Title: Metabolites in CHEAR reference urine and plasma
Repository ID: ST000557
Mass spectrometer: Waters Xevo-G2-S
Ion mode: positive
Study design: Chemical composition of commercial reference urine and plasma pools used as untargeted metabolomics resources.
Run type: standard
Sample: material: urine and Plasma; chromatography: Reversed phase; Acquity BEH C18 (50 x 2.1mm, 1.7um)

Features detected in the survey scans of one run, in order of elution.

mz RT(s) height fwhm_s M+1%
304.894 462 5.0e2 16 -
507.749 462 4.7e2 9 -
97.514 462 4.3e2 21 -
111.527 462 3.9e2 7 -
192.974 462 3.7e2 7 -
158.963 462 3.6e2 8 -
142.983 463 6.9e2 27 -
364.908 464 4.1e2 7 -
386.817 464 3.9e2 14 -
425.287 464 3.3e2 20 -
581.716 464 3.3e2 11 -
349.864 465 6.5e2 13 -
232.954 465 6.0e2 14 -
182.952 465 5.9e2 8 -
98.990 465 5.5e2 13 -
92.966 465 5.2e2 27 -
299.868 465 3.5e2 10 -
345.863 465 3.2e2 13 -
349.856 466 5.3e2 8 -
432.278 466 4.2e2 6 -
538.726 466 4.1e2 5 -
115.981 466 3.0e2 10 -
696.679 466 2.7e2 9 -
217.105 466 2.6e2 6 -
153.947 467 7.0e2 7 -
184.965 467 5.6e2 10 -
241.886 467 5.5e2 13 -
423.792 467 5.2e2 10 -
333.878 467 4.4e2 10 -
388.256 467 3.5e2 6 -
431.841 467 3.3e2 7 -
105.950 468 7.6e2 12 -
103.961 468 6.9e2 7 -
194.974 468 5.4e2 10 -
104.106 468 5.0e2 21 -
192.982 469 6.9e2 8 -
295.869 469 6.5e2 14 -
439.797 469 5.6e2 11 -
136.987 469 4.4e2 10 -
409.818 469 4.1e2 4 -
251.936 469 3.9e2 7 -
390.838 469 3.9e2 16 -
173.979 469 3.8e2 10 -
313.927 469 3.6e2 8 -
355.882 469 3.0e2 5 -
490.793 469 3.0e2 7 -
160.969 470 6.5e2 12 -
336.871 470 5.8e2 11 -
301.906 470 5.8e2 10 -
143.038 470 4.6e2 13 -
191.962 470 4.3e2 8 -
417.809 470 3.7e2 10 -
171.147 471 7.5e2 33 -
332.878 471 5.7e2 11 -
432.835 471 4.6e2 9 -
481.807 471 2.4e2 10 -
182.945 472 7.3e2 6 -
99.013 472 6.3e2 12 -
318.883 472 5.7e2 10 -
286.885 472 5.6e2 13 -
328.919 472 4.9e2 7 -
137.962 472 4.5e2 16 -
236.936 472 4.3e2 10 -
338.866 472 3.6e2 11 -
361.827 472 3.5e2 8 -
151.036 473 7.4e2 9 -
277.856 473 7.3e2 9 -
255.939 473 6.1e2 7 -
328.913 473 5.4e2 9 -
347.860 473 5.2e2 10 -
349.849 473 5.0e2 9 -
417.826 474 5.8e2 12 -
386.826 474 5.4e2 8 -
261.891 474 4.9e2 7 -
375.888 474 4.6e2 9 -
335.865 474 3.8e2 12 -
289.876 474 3.8e2 7 -
116.014 475 7.0e2 16 -
235.956 475 6.2e2 7 -
153.944 475 5.5e2 12 -
318.903 475 4.9e2 8 -
308.915 475 3.5e2 11 -
427.862 476 7.7e2 10 -
145.035 476 6.7e2 22 -
171.144 476 5.8e2 9 -
272.915 476 5.0e2 17 -
464.837 476 4.6e2 15 -
242.942 476 3.7e2 6 -
305.157 476 3.6e2 9 -
102.010 476 3.5e2 6 -
118.084 477 6.4e2 31 -
115.017 477 6.3e2 6 -
104.107 477 6.2e2 6 -
157.461 477 5.7e2 6 -
104.008 477 5.1e2 27 -
143.959 477 4.8e2 10 -
170.958 478 5.7e2 27 -
154.483 478 4.8e2 13 -
569.727 478 4.7e2 9 -
181.998 478 4.7e2 7 -
154.968 478 4.4e2 8 -
97.991 478 4.4e2 11 -
230.889 478 4.0e2 17 -
279.096 479 6.0e2 3 -
275.928 479 5.9e2 6 -
90.526 479 5.8e2 16 -
269.922 479 5.6e2 7 -
111.517 479 4.1e2 6 -
133.066 479 3.3e2 4 -
177.952 480 7.2e2 4 -
133.971 480 4.1e2 5 -
556.273 486 7.2e2 11 -
1111.558 487 5.9e1 9 -
556.250 489 2.6e2 16 -
578.261 490 1.3e2 14 -
578.289 495 6.5e1 8 -
297.617 496 6.5e1 5 -
557.274 497 2.7e2 8 -
557.268 504 2.6e2 7 -
578.256 504 1.2e2 6 20
297.609 504 6.1e1 9 -
556.283 510 6.3e2 15 36
558.269 513 8.8e1 8 -
578.270 516 8.5e1 6 -
556.291 521 3.4e2 8 -
1111.566 527 4.2e1 8 -
578.259 529 1.4e2 19 -
556.272 538 5.5e2 12 -
557.282 538 2.2e2 30 -
1111.558 540 3.9e1 10 -
578.245 541 9.7e1 11 -
557.292 542 1.5e2 10 -
556.276 545 4.8e2 5 -
556.263 552 2.6e2 6 -
558.278 552 8.5e1 3 -
556.237 556 7.7e1 9 -
557.282 558 3.0e2 6 -
578.265 559 1.1e2 11 -
557.259 562 1.3e2 7 -
279.097 563 4.4e1 16 -
556.254 564 9.0e1 7 -
556.231 566 8.0e1 7 -
556.268 567 5.2e2 10 -
557.260 575 9.3e1 5 -
575.751 576 4.2e1 9 -
1112.556 578 4.5e1 7 -
557.246 580 9.1e1 7 -
557.278 581 1.8e2 11 32
558.288 582 7.1e1 5 -
556.303 586 2.7e2 8 -
557.259 592 1.8e2 4 -
578.246 592 9.4e1 11 -
1111.576 594 2.6e1 13 -
556.263 595 3.2e2 7 -
